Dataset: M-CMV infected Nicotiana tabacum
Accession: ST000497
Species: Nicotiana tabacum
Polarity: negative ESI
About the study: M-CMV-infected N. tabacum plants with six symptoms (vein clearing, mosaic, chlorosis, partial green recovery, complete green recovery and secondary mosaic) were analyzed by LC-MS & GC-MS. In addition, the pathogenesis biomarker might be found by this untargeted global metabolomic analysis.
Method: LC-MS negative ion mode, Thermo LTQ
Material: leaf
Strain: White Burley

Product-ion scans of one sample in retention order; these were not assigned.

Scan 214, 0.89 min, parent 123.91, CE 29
61.82  1000
78.67  49
79.69  662
123.82  96

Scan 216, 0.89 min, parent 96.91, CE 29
52.79  16
96.85  1000

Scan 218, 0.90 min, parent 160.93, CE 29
116.74  1000
130.91  31
132.83  22
160.88  20

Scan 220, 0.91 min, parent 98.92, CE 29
54.77  33
98.82  1000

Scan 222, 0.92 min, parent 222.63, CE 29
178.69  1000
199.96  31
204.86  45
209.00  116
222.96  110

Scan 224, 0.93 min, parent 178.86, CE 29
86.79  33
88.86  55
118.87  47
134.71  1000
142.99  79
160.83  149

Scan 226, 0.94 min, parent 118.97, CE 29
58.68  70
73.01  24
73.67  394
74.76  212
88.96  15
89.98  63
91.01  12
100.84  189
118.82  1000

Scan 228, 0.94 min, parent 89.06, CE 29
87.88  147
88.76  1000

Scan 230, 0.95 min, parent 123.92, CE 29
61.64  1000
79.17  196
79.81  515
104.85  30
123.86  87

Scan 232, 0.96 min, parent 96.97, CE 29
52.80  14
96.73  1000

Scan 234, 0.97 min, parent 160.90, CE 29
100.80  37
112.90  35
116.75  1000
130.86  47
132.86  38
143.01  22
160.94  28

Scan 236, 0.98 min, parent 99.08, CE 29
54.75  31
98.74  1000

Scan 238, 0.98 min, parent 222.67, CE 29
178.60  1000
199.94  25
204.97  42
209.02  76
209.86  24
222.89  100

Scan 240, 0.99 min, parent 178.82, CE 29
88.76  37
112.73  23
118.88  42
134.72  1000
142.95  57
160.87  133

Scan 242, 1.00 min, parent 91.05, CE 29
58.90  1
72.96  2
90.77  1000

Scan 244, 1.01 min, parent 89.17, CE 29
87.98  89
88.85  1000

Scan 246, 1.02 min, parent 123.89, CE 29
61.79  1000
79.17  207
79.80  569
103.90  23
105.02  44
123.89  87

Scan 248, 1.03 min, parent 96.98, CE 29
52.67  15
96.89  1000

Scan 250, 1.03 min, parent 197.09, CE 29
79.62  147
95.73  57
96.73  84
107.74  42
136.83  24
150.91  22
151.83  1000
152.93  350
153.97  26
180.75  61

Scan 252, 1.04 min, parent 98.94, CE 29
54.71  29
98.72  1000

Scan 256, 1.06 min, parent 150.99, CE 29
99.94  27
118.93  1
121.95  2
132.96  2
135.90  1
150.77  1000

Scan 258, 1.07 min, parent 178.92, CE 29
86.77  33
88.76  125
100.90  29
106.49  30
112.84  37
118.89  99
130.80  56
134.81  1000
142.84  193
148.78  30
158.92  27
160.97  311

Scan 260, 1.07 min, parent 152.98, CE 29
50.72  229
51.78  510
99.86  102
100.80  71
108.03  26
108.82  43
132.87  24
133.95  24
134.97  19
152.90  1000

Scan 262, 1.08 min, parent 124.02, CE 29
61.76  1000
79.10  148
79.73  673
103.99  24
104.82  55
123.75  134

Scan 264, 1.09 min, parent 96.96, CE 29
52.81  17
96.68  1000

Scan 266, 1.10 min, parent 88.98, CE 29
87.96  161
88.80  1000

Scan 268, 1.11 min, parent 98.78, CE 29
54.74  30
98.63  1000

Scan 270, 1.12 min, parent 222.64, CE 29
177.35  22
178.68  1000
204.80  31
208.90  61
222.84  105

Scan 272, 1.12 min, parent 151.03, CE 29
50.99  7
88.78  10
92.88  5
98.88  38
99.83  143
100.76  23
106.78  52
107.93  25
115.95  7
118.88  64
119.94  6
121.99  55
122.84  6
124.05  17
130.77  45
132.83  138
135.71  50
136.84  5
150.88  1000

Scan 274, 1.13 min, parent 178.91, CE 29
86.88  20
88.84  69
112.99  23
118.74  77
134.65  1000
142.86  103
160.90  204

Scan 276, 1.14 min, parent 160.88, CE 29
72.92  29
88.84  43
96.80  27
98.77  25
100.91  74
112.89  35
116.64  1000
130.25  24
130.96  50
132.72  66
142.87  25
160.93  72

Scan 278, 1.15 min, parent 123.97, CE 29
61.72  1000
79.19  243
79.88  508
103.87  29
104.96  40
123.84  105

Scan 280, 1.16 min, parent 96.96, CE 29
52.69  17
96.77  1000

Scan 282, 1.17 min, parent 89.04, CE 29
87.99  168
88.80  1000

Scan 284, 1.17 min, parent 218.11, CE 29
120.78  1000

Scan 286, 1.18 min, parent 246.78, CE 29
160.93  387
203.00  1000

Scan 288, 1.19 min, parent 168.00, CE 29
123.25  49
123.86  1000
147.82  932

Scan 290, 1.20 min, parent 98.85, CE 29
54.71  33
98.73  1000

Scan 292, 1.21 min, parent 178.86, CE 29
88.84  71
92.92  69
118.91  140
130.84  39
134.71  1000
135.94  67
142.79  116
160.32  35
160.98  181
162.78  573

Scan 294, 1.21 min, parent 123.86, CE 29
61.78  1000
79.62  835
91.83  21
104.15  25
104.91  50
123.94  139

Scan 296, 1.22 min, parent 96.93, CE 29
52.78  15
96.73  1000

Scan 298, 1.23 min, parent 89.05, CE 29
58.90  1
70.02  1
70.91  1
88.74  1000

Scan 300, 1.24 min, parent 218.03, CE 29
120.77  1000

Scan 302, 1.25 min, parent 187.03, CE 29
124.85  1000
125.99  62
169.03  85
186.82  34

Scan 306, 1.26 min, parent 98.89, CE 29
54.65  45
98.72  1000

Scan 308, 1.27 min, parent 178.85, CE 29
86.78  171
88.88  89
112.89  21
118.84  83
130.97  33
134.71  1000
142.87  144
160.81  227
162.98  30

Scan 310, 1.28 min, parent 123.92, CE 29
61.81  1000
79.08  188
79.80  771
103.81  23
104.92  46
123.93  119

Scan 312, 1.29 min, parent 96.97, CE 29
52.82  22
96.66  1000

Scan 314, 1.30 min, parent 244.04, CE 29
79.81  23
80.71  54
95.64  459
96.88  25
117.81  627
118.92  69
161.87  50
163.96  588
164.92  40
180.98  24
181.87  46
197.96  91
198.98  21
225.97  1000
227.04  91

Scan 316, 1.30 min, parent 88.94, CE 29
87.77  106
88.72  1000

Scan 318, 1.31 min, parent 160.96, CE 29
58.70  21
70.97  30
72.89  35
88.85  26
96.73  31
98.75  20
100.79  90
112.97  60
114.87  32
116.10  31
116.77  1000
130.26  20
130.95  88
132.98  71
142.79  43
160.90  78

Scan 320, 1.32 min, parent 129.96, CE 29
74.04  1
87.05  1
97.97  1
98.95  1
100.97  1
104.99  1
110.90  6
111.90  2
127.13  1
129.77  1000

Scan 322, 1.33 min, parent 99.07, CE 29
54.70  1000

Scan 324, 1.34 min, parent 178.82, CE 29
86.83  24
88.78  111
100.76  24
112.80  29
118.83  135
130.74  32
134.74  1000
142.88  170
148.82  32
158.91  25
160.93  331

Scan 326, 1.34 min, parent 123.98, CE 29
61.79  1000
79.50  851
103.87  29
104.80  72
123.84  159

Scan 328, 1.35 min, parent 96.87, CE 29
52.78  23
96.85  1000

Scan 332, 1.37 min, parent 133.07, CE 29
133.03  1000

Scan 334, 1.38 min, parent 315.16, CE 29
107.76  36
108.79  73
150.92  47
151.95  255
152.90  1000
153.88  59
162.85  69
164.84  129
178.94  25
180.89  32
195.06  26
206.86  30
225.03  77

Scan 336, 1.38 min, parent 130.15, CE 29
129.83  1000

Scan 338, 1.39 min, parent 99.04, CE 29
54.65  35
69.99  1
98.80  1000
